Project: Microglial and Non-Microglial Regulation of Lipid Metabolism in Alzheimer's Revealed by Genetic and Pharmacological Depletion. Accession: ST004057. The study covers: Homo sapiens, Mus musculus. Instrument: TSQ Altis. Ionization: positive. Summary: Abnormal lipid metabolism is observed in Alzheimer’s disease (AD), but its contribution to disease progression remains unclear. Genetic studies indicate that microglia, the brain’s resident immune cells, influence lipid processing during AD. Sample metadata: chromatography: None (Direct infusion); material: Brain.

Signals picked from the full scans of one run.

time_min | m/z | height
0.05 | 575.7 | 4.6e5
0.06 | 640.9 | 2.9e5
0.07 | 513.6 | 2.7e5
0.08 | 653.4 | 3.1e5
0.09 | 549.9 | 3.2e5
0.09 | 534.0 | 3.0e5
0.10 | 512.0 | 3.2e5
0.10 | 533.4 | 2.8e5
0.11 | 572.5 | 5.8e5
0.13 | 627.6 | 4.0e5
0.13 | 505.6 | 2.6e5
0.15 | 557.9 | 3.7e5
0.19 | 514.6 | 3.7e5
0.20 | 588.1 | 2.8e5
0.21 | 558.4 | 5.6e5
0.21 | 556.6 | 4.1e5
0.23 | 555.6 | 2.4e5
0.23 | 609.0 | 2.4e5
0.24 | 560.6 | 3.7e5
0.25 | 577.6 | 3.2e5
0.25 | 903.3 | 2.7e5
0.25 | 940.9 | 2.6e5
0.27 | 640.2 | 3.5e5
0.27 | 913.5 | 2.6e5
0.28 | 647.1 | 3.0e5
0.28 | 511.5 | 2.8e5
0.28 | 532.1 | 4.1e5
0.28 | 512.8 | 3.0e5
0.29 | 558.5 | 4.7e5
0.29 | 604.4 | 3.1e5
0.30 | 704.0 | 4.4e5
0.31 | 532.8 | 2.6e5
0.31 | 649.7 | 2.6e5
0.32 | 616.3 | 4.3e5
0.32 | 649.4 | 3.8e5
0.32 | 644.9 | 3.2e5
0.32 | 619.8 | 2.8e5
0.32 | 594.8 | 2.4e5
0.33 | 598.5 | 6.4e5
0.33 | 518.5 | 5.2e5
0.33 | 684.8 | 3.7e5
0.33 | 531.6 | 2.9e5
0.33 | 823.7 | 2.9e5
0.33 | 656.5 | 2.8e5
0.33 | 585.9 | 2.6e5
0.33 | 570.6 | 5.0e5
0.33 | 594.3 | 4.6e5
0.33 | 552.9 | 3.8e5
0.33 | 559.8 | 3.7e5
0.34 | 557.4 | 4.9e5
0.34 | 650.2 | 4.8e5
0.34 | 647.6 | 3.5e5
0.34 | 727.2 | 2.8e5
0.34 | 804.0 | 2.6e5
0.35 | 870.2 | 3.0e5
0.35 | 659.2 | 2.7e5
0.35 | 928.2 | 2.6e5
0.35 | 924.7 | 2.6e5
0.36 | 547.1 | 5.4e5
0.36 | 638.5 | 3.6e5
0.36 | 965.9 | 2.9e5
0.36 | 662.8 | 2.4e5
0.37 | 872.5 | 5.9e5
0.37 | 563.7 | 5.2e5
0.37 | 555.9 | 4.5e5
0.37 | 705.0 | 3.6e5
0.37 | 656.8 | 3.4e5
0.37 | 650.5 | 3.1e5
0.37 | 970.8 | 3.1e5
0.37 | 644.4 | 3.1e5
0.38 | 595.9 | 5.1e5
0.38 | 573.5 | 4.4e5
0.38 | 990.2 | 2.4e5
0.38 | 580.9 | 5.1e5
0.38 | 839.7 | 2.7e5
0.38 | 621.6 | 2.7e5
0.39 | 560.3 | 5.8e5
0.39 | 514.4 | 5.4e5
0.39 | 587.3 | 4.2e5
0.39 | 564.6 | 3.5e5
0.39 | 728.9 | 3.1e5
0.39 | 619.0 | 2.5e5
0.40 | 574.8 | 4.8e5
0.40 | 585.4 | 3.9e5
0.40 | 588.3 | 3.6e5
0.40 | 625.6 | 2.4e5
0.41 | 713.3 | 3.8e5
0.41 | 551.9 | 3.3e5
0.41 | 716.5 | 3.1e5
0.41 | 992.4 | 3.0e5
0.41 | 865.1 | 2.8e5
0.41 | 538.9 | 2.8e5
0.41 | 715.4 | 2.8e5
0.41 | 522.4 | 2.7e5
0.42 | 636.2 | 6.7e5
0.42 | 534.5 | 4.3e5
0.42 | 536.5 | 3.4e5
0.43 | 551.3 | 4.3e5
0.43 | 596.8 | 3.0e5
0.43 | 720.1 | 2.5e5
